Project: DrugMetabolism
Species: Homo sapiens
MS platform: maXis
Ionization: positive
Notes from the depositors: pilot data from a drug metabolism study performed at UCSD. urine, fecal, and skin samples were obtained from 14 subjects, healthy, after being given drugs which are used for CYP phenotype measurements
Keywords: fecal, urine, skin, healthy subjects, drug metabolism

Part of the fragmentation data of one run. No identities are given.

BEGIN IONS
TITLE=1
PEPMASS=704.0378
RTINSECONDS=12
602.0259 30
644.0110 999
645.0143 140
END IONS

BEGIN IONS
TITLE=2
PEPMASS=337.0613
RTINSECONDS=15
80.9494 10
132.0022 33
138.0525 15
146.0199 15
160.0337 22
162.0503 28
164.0372 9
175.0461 26
178.0082 17
187.0425 7
189.0591 15
190.0086 12
203.0409 14
203.0755 36
204.0247 135
217.0546 9
221.0876 21
233.0515 12
235.0616 23
247.0647 26
249.0728 13
261.0450 11
275.0611 9
278.0430 7
279.0552 105
293.0765 13
311.1810 7
337.0616 999
END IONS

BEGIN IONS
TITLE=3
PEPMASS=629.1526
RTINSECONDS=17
315.0804 122
337.0614 999
338.0637 124
629.1541 82
END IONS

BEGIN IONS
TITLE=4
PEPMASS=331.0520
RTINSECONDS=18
123.0895 29
150.9554 20
150.9966 25
153.0352 25
163.0524 24
181.0741 27
183.0457 21
197.0643 23
199.0378 19
200.1097 19
203.0508 49
214.0601 20
214.8348 18
216.0192 36
225.0482 39
226.0591 21
234.0289 27
243.0659 108
244.0705 19
251.0335 25
273.0461 21
287.0539 82
290.1608 19
305.0649 113
306.0631 18
314.9793 21
317.0617 21
331.0528 999
END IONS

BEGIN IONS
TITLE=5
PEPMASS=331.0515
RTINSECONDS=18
152.0206 30
156.0403 30
160.0338 34
162.0463 30
162.9494 24
166.0391 30
166.9632 21
169.0618 21
172.0290 38
181.0661 100
184.0458 28
189.9837 23
207.0215 23
207.0446 29
213.0527 26
215.0346 31
217.0641 33
218.0907 28
225.0495 51
243.0657 160
245.0468 21
261.0666 22
269.0416 125
287.0510 72
288.9305 35
305.0667 116
329.0363 29
331.0532 999
END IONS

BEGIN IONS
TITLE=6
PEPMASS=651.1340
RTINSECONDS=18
269.0492 31
315.0796 999
316.0818 111
337.0606 33
359.0427 657
360.0451 125
403.0121 37
651.1344 281
END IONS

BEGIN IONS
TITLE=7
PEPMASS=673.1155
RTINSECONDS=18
200.9916 19
203.0557 55
315.0785 537
316.0873 81
317.0902 20
319.0733 18
331.0642 32
335.0220 47
337.0606 559
338.0672 67
359.0445 75
374.9999 35
378.9932 36
381.0249 281
382.0297 56
403.0133 53
418.9829 64
422.9118 21
454.9602 51
460.9746 21
461.0405 20
493.0425 27
494.9656 50
518.8347 19
524.9519 24
555.0803 21
595.9995 20
673.1137 999
END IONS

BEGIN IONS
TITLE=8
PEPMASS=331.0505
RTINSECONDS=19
98.9196 42
124.0080 207
125.1087 45
128.0031 116
130.0154 53
156.0337 38
169.0533 39
174.0418 46
181.0621 41
201.0553 73
207.0433 74
208.0485 47
217.0890 60
225.0568 159
233.0598 63
243.0636 120
245.0464 57
261.0756 116
269.0001 47
269.0432 102
287.0558 277
288.0560 39
289.0297 63
303.0518 49
305.0700 230
306.0634 41
307.1137 64
331.0524 999
END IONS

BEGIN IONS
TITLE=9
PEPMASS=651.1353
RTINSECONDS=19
203.0521 31
269.0500 58
315.0808 999
316.0805 103
337.0615 51
359.0425 698
360.0505 70
651.1384 179
END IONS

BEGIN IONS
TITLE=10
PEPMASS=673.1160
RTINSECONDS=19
182.0457 32
185.0374 54
257.0544 33
312.9535 38
315.0781 659
316.0725 107
319.3767 35
337.0611 780
338.0628 79
353.0284 38
359.0433 96
375.0219 89
378.0905 33
381.0254 296
382.0260 101
418.9808 42
420.9869 33
460.9690 51
476.9583 36
479.0048 57
494.9599 66
496.9733 46
604.9056 35
637.0483 59
643.0720 37
670.1125 45
671.0800 50
673.1182 999
END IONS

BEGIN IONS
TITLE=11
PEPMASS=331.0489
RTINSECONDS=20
109.9914 28
113.0192 28
125.1001 46
129.0210 21
139.9993 30
160.0626 20
162.0602 36
164.0040 22
183.0490 37
201.0483 46
211.0222 29
217.0568 28
223.0380 20
225.0489 28
226.0321 25
231.0645 28
242.9956 33
243.0696 52
260.1013 32
261.0716 92
269.0435 46
272.9959 35
287.0549 92
305.0626 120
306.0583 20
315.0700 26
323.0757 58
331.0520 999
END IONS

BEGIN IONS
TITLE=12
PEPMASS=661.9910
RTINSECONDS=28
80.9470 106
164.9947 81
176.0614 103
203.0508 106
301.3343 66
315.0762 269
338.9122 97
342.0668 53
359.0262 56
371.0340 87
375.0071 87
387.0493 100
403.0009 66
403.9764 87
422.4078 72
471.9906 78
513.0278 62
543.0259 97
550.0874 87
593.0197 94
622.0370 144
629.9260 78
637.8937 91
659.9396 75
659.9869 999
660.0393 103
END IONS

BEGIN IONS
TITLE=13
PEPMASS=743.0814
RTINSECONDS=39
122.0587 210
203.0492 71
210.0563 110
244.0294 94
353.0319 76
376.8711 60
412.0115 52
438.9868 63
456.0731 79
473.9598 79
475.9849 76
527.0411 42
534.0962 66
543.6976 52
576.9490 97
622.0472 81
637.2268 73
643.8245 60
643.9131 157
644.0180 999
644.4467 66
645.0277 283
645.1030 60
645.9481 47
654.8654 66
685.0344 63
703.8819 63
END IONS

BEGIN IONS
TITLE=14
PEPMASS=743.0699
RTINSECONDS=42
122.0568 116
140.0670 70
175.0326 39
210.0524 81
541.9105 46
545.8775 55
551.8153 39
558.0267 72
585.9933 50
597.7232 68
602.0193 37
607.0159 57
644.0096 999
645.0112 273
646.0160 79
657.5884 81
698.9816 70
705.9660 44
END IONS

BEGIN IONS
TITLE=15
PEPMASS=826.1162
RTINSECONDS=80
80.9491 53
90.9780 54
188.0702 263
189.0794 80
205.0991 294
232.9193 42
242.8615 44
249.0571 105
417.9814 33
447.4984 40
491.0416 33
588.9052 38
617.0613 49
621.7153 33
621.8404 67
622.0284 999
622.2145 42
623.0473 160
624.0264 44
668.5135 60
685.0007 44
740.7953 56
741.0378 51
782.8022 33
800.0541 67
END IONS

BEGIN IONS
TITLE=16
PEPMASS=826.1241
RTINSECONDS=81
188.0683 127
189.0734 44
201.0721 62
205.0989 251
419.0292 34
518.4139 37
533.8389 39
547.8059 41
558.0208 36
591.8703 34
615.1034 37
620.0541 34
622.0316 999
623.0574 42
624.0246 38
644.0059 37
686.5687 32
727.8034 36
743.9528 52
767.0618 36
768.9216 32
END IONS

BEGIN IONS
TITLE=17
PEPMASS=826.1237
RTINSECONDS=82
175.0439 44
188.0712 313
205.0695 53
205.0963 442
206.0701 40
206.1032 77
207.1014 49
348.0374 33
358.0313 33
443.1621 38
506.9056 41
519.0455 40
558.0165 62
574.1218 47
622.0279 999
623.0375 108
624.0305 32
643.9996 103
721.4663 38
753.4133 46
766.8892 32
771.2789 33
END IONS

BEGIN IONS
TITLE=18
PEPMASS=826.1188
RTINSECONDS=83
188.0715 185
205.0986 340
206.0967 116
249.0708 31
311.9386 34
462.9440 32
539.9932 36
622.0292 999
622.9866 35
623.0342 151
633.1392 33
644.0095 31
END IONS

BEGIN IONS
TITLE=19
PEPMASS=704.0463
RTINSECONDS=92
250.9949 33
474.9678 37
644.0120 999
645.0193 107
END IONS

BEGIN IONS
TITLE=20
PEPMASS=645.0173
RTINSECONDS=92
227.0786 252
268.8260 243
391.8139 261
445.2322 243
493.0725 364
493.9096 299
499.0461 308
565.9247 280
574.0037 177
581.0366 196
645.0164 999
END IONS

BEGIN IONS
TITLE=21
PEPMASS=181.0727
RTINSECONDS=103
99.9374 69
106.0289 100
124.0497 74
125.0537 66
135.0605 128
141.9586 71
159.9750 81
163.0315 55
181.0759 999
END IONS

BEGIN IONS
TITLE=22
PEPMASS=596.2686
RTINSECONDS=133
83.0213 253
199.1138 69
209.1087 99
223.0238 77
225.9619 105
240.9934 79
244.9762 77
258.1872 118
317.1939 86
347.0070 92
349.0081 81
350.8989 66
376.9973 71
434.8134 69
451.4388 79
464.0113 66
466.7881 79
473.8885 154
476.8187 69
486.9902 86
492.9218 156
508.9311 191
509.5520 66
512.0437 66
533.7549 103
537.0228 118
581.0291 77
596.2661 999
END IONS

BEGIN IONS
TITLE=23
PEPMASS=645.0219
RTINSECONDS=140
135.0035 679
170.0218 559
315.0109 479
325.1458 440
361.0277 999
396.8343 739
404.0955 839
441.1754 619
453.8644 580
456.8806 400
462.7904 479
496.9175 779
499.8168 659
552.9651 580
560.0024 520
574.5233 639
582.9248 500
588.0123 520
END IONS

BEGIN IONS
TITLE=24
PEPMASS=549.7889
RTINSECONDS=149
110.0729 105
156.0089 62
169.0761 174
175.0344 60
175.1206 149
178.0650 85
226.8902 54
244.1015 56
254.1473 85
280.1213 60
286.9615 60
295.9933 54
296.1572 126
297.1544 62
306.1425 54
324.1456 48
347.1967 83
362.1838 64
363.0239 83
370.0977 79
393.1283 54
475.9943 68
487.5461 54
487.7795 74
490.9788 52
512.0350 68
537.7692 54
549.7878 999
END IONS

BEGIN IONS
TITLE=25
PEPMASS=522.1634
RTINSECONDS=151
121.0861 90
253.1402 97
254.8801 90
274.8267 113
313.1265 107
345.8390 77
346.1198 306
346.2108 63
374.0927 160
375.0959 77
388.9619 110
404.8820 77
456.0161 140
458.9274 117
462.0357 80
467.0427 57
483.9654 77
507.9586 87
520.2530 120
522.1564 999
END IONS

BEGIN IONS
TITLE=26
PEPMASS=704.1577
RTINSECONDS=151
80.9491 72
138.0597 74
152.0700 66
167.0298 68
186.0778 175
201.1245 115
228.1388 60
232.0805 72
238.0726 99
254.1492 78
274.0923 424
292.1004 185
366.1357 72
386.8355 62
434.2108 62
455.7639 64
495.3092 80
497.3279 60
521.3121 74
540.9108 76
565.9515 111
578.8410 64
607.9976 74
612.3182 64
626.6735 70
644.0115 999
645.0056 212
646.0107 66
END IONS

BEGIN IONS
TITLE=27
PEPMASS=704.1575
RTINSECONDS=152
124.0459 96
168.0663 72
171.0576 66
173.1278 241
182.0783 72
186.0754 156
201.1247 169
202.0809 75
204.1007 103
205.0900 188
255.1593 72
274.0895 169
292.1054 151
293.0320 88
355.6996 77
428.2505 77
455.7481 66
508.8672 66
521.3240 96
607.6737 103
608.0018 149
616.7927 70
627.0087 103
627.6821 75
644.0126 999
645.0139 70
646.0205 70
686.8967 70
END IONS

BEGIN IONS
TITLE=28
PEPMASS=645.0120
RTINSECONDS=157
90.9776 368
186.9377 448
313.8703 379
319.0259 356
381.0864 264
386.7691 264
397.0228 517
431.0290 241
434.9620 310
460.8535 356
468.8315 276
494.8323 241
513.8940 368
527.9901 321
584.9293 310
590.9927 310
602.9658 207
645.0069 999
END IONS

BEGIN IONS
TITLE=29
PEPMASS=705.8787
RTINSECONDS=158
83.0247 69
188.1170 75
201.1225 57
207.1004 65
209.1116 73
294.1552 59
297.1518 57
300.1866 114
364.9144 65
391.0136 53
396.2520 61
467.0908 53
488.2355 77
546.8245 77
556.3251 55
576.8127 53
587.6770 79
605.4431 75
612.3067 63
644.0140 999
644.8752 53
645.0055 148
646.0224 57
646.8294 81
649.9927 67
685.8904 59
695.3638 69
703.9630 59
END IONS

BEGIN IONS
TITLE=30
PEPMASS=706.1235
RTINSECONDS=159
117.1058 45
169.1451 49
173.1293 172
201.1178 66
211.1435 55
248.1875 51
393.2370 52
428.2550 55
438.9554 48
453.1344 54
477.0066 55
491.2560 54
491.2903 69
499.8720 45
509.0304 45
532.7855 45
547.2479 46
558.2415 52
568.3352 52
607.8940 49
610.3442 52
637.8394 46
642.7563 49
644.0108 999
645.0225 195
645.9777 66
667.3810 60
685.8937 49
END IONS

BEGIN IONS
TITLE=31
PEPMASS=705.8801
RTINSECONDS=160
144.0684 82
164.9210 60
173.0735 82
197.1287 62
201.1268 91
217.1020 96
228.1447 77
342.9182 65
365.0876 86
374.9197 86
470.7054 86
474.9541 74
507.8929 82
551.9741 118
568.3333 137
568.6782 84
581.5135 106
588.6359 67
594.9551 70
607.7086 98
643.9131 62
644.0151 999
645.0087 322
647.3148 96
659.1807 94
667.8725 62
684.3582 58
686.9803 98
END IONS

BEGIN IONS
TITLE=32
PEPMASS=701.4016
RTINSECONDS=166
134.9996 46
282.9123 80
314.9483 48
325.1905 36
358.0324 38
370.9371 58
384.9004 36
396.9445 38
422.8091 41
440.2119 60
462.9692 38
475.0140 36
494.0060 56
518.9014 48
519.8771 31
564.8682 32
566.2041 55
578.8771 79
596.8346 41
604.9766 36
627.9174 34
643.1122 48
643.8123 36
644.0104 999
645.0141 132
648.9813 55
677.0219 38
END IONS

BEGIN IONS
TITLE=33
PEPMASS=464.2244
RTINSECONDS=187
81.0720 63
131.0013 52
135.0049 52
180.0971 67
181.1070 50
183.1008 67
203.0738 81
211.1240 107
223.0460 54
262.8399 76
270.1316 44
280.1299 57
288.1615 224
297.1205 141
298.1261 70
302.1678 72
305.1885 57
330.0923 81
332.1758 78
343.1260 54
343.9571 46
346.1540 50
346.9022 61
365.9562 65
389.9497 52
390.1935 109
394.6762 72
464.2199 999
END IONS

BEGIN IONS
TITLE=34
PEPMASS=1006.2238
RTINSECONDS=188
80.9482 53
159.0651 51
218.9174 64
385.2120 55
502.7572 57
530.8857 47
573.9191 57
632.7842 51
644.0120 999
645.0118 310
664.8538 61
680.6058 47
737.7002 81
739.2391 59
774.8802 64
789.0985 64
799.1224 62
827.2833 59
852.9815 76
854.4212 53
865.1151 49
867.7906 83
915.6514 64
929.0735 102
942.3409 72
942.5829 51
973.0112 66
1003.4835 62
END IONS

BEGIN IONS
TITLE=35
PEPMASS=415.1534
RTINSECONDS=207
80.9493 70
82.9444 83
90.9790 130
93.0109 127
119.0888 92
120.0779 118
131.9570 99
135.1202 143
142.9397 999
150.0589 99
159.1165 111
162.0493 111
163.1476 73
172.8796 73
173.1387 89
189.1616 70
203.1445 130
212.1245 102
241.1575 111
264.9851 118
281.3371 115
282.1214 140
285.2550 102
327.2721 194
353.0453 73
354.1784 105
361.9901 76
372.2473 115
END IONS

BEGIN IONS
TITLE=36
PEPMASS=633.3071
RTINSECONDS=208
85.0339 136
199.0190 177
238.8748 122
244.9028 98
263.2363 82
281.2442 463
282.2497 131
283.2362 82
286.1296 87
297.0209 93
325.0628 106
325.1426 87
331.1521 112
332.1527 87
359.9979 90
382.3131 120
425.1705 103
430.9269 103
457.2758 613
458.3380 82
459.0439 82
467.1952 133
518.0574 114
530.4169 93
615.2335 106
616.2437 106
628.9708 112
633.3063 999
END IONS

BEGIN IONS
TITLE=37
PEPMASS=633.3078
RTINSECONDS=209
111.0715 45
159.0994 52
164.9277 52
199.0230 105
200.0216 45
270.1968 53
271.1389 53
281.2440 396
282.2470 97
285.1095 47
341.6769 56
417.3383 115
418.3663 73
419.0599 65
430.7928 47
457.2863 414
458.2794 200
461.6533 45
461.6996 53
499.2871 49
520.2475 49
563.0966 55
569.2208 45
578.9579 70
582.2276 64
595.0078 55
615.2195 68
633.3102 999
END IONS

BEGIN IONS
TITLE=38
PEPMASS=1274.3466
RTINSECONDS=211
119.0828 384
155.0864 448
229.1274 336
274.0888 408
345.1463 392
596.3225 496
781.4073 376
805.3910 360
961.1505 376
1120.4856 368
1182.5704 456
1202.6237 384
1228.2605 424
1229.3254 560
1230.1968 392
1238.7826 384
1242.2806 344
1256.0287 512
1264.9672 463
1266.2061 336
1266.5282 727
1268.2385 368
1268.2957 567
1270.6403 751
1271.7855 463
1274.3582 999
END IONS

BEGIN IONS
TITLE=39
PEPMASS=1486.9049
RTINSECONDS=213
188.1009 279
219.1153 264
241.1245 441
538.7886 375
639.3710 294
684.8679 294
827.3586 279
966.8255 272
1192.4509 522
1285.7205 500
1355.9387 272
1378.3857 309
1410.5172 441
1419.3121 279
1425.0060 911
1431.2195 279
1459.6158 360
1461.7667 536
1461.8617 558
1463.8915 287
1469.3365 279
1474.8287 323
1477.1353 551
1477.4199 316
1480.9062 551
1482.6244 544
1484.2262 316
1486.9097 999
END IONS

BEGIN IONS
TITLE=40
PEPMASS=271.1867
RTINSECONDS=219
204.9340 46
255.1599 80
271.1891 999
END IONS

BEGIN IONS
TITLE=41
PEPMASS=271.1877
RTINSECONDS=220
90.0916 73
141.0947 39
195.1422 143
227.9980 61
238.0009 57
246.9298 51
271.1905 999
END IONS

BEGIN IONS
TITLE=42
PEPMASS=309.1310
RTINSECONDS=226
133.1035 67
197.0758 82
200.9854 59
246.1276 46
255.1213 128
275.1982 51
284.9457 69
289.1179 56
309.1310 999
END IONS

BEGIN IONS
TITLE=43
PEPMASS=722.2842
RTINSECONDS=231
138.9050 80
273.1204 123
287.1394 64
288.1451 52
289.1472 59
297.1318 47
299.1385 999
300.1480 221
301.3239 70
325.9272 45
331.1063 64
338.8900 56
362.1552 47
406.1490 82
407.1435 73
416.2426 90
418.1426 354
419.1447 73
420.1330 113
437.7657 49
525.9406 57
544.7280 49
548.6430 45
562.8384 70
682.0471 52
704.2768 273
705.2675 61
722.2830 66
END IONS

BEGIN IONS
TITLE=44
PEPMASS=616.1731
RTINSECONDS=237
160.1194 433
186.9642 666
222.9184 533
228.9112 566
251.1331 782
255.2005 583
308.9897 516
313.1463 549
373.9577 549
391.9687 533
392.0087 466
416.8982 483
429.2825 566
457.9875 533
470.8264 516
503.5890 433
524.8842 500
534.7427 533
539.9919 799
540.0426 633
544.9417 466
550.9990 433
551.5871 533
558.0372 999
560.1507 483
581.1036 466
593.1285 633
616.1745 849
END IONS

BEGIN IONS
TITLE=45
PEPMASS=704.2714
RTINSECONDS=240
137.0014 96
165.0159 89
258.0060 53
264.0122 58
270.8597 91
299.1388 320
300.1524 137
334.8015 56
367.8966 63
385.0066 53
390.8092 74
406.1282 68
418.1440 444
420.1523 119
546.7855 89
559.9626 79
607.0632 91
611.8289 61
629.2126 112
643.0222 79
644.0095 999
645.0143 140
657.0073 66
659.1912 61
662.7708 53
665.9689 68
681.9349 53
682.9037 63
END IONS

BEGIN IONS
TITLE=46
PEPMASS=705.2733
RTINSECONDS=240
192.9807 75
194.0924 81
207.0887 91
207.1715 87
226.9559 137
255.2150 81
293.0986 100
299.1344 162
335.3348 100
342.9870 87
397.1249 94
418.1393 293
419.1497 194
454.8474 97
458.8255 94
495.0090 87
530.6586 78
536.9968 165
538.7488 156
547.7914 78
561.9849 84
562.7578 81
571.9141 172
573.0198 125
583.7380 81
644.0060 999
644.0754 187
645.0214 175
END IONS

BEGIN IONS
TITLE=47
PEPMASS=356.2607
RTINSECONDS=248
77.0060 513
105.0688 554
107.0842 864
133.1000 459
147.1139 513
159.1112 446
161.1295 472
163.1096 446
177.1246 554
185.1321 472
195.1426 554
221.1648 446
227.1059 432
229.1511 500
231.1687 675
235.1773 607
244.1777 513
257.2266 513
261.1764 797
275.1975 688
295.2827 540
298.1833 446
315.2341 472
326.9163 432
331.3021 459
338.2186 446
339.2366 999
339.2610 756
END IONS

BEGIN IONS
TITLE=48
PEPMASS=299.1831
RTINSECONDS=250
212.1047 74
228.1306 60
241.2005 58
250.9122 60
253.1793 87
277.7520 61
282.2896 61
290.0462 61
297.2314 49
299.1812 999
END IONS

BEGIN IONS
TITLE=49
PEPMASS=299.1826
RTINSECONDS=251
197.1573 69
217.1984 49
237.9583 33
253.1716 69
253.2278 74
273.1178 62
274.9396 35
299.1832 999
END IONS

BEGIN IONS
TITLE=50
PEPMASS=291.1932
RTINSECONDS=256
98.9855 83
160.9867 43
178.9004 85
202.8999 88
203.0313 110
207.0666 103
228.9746 95
242.0539 88
244.1757 108
291.1906 999
END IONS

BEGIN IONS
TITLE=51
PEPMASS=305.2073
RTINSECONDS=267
82.9444 75
83.0892 68
192.8149 46
212.2356 148
220.9199 50
248.1420 84
264.9597 52
271.2082 55
303.3095 57
305.2098 999
END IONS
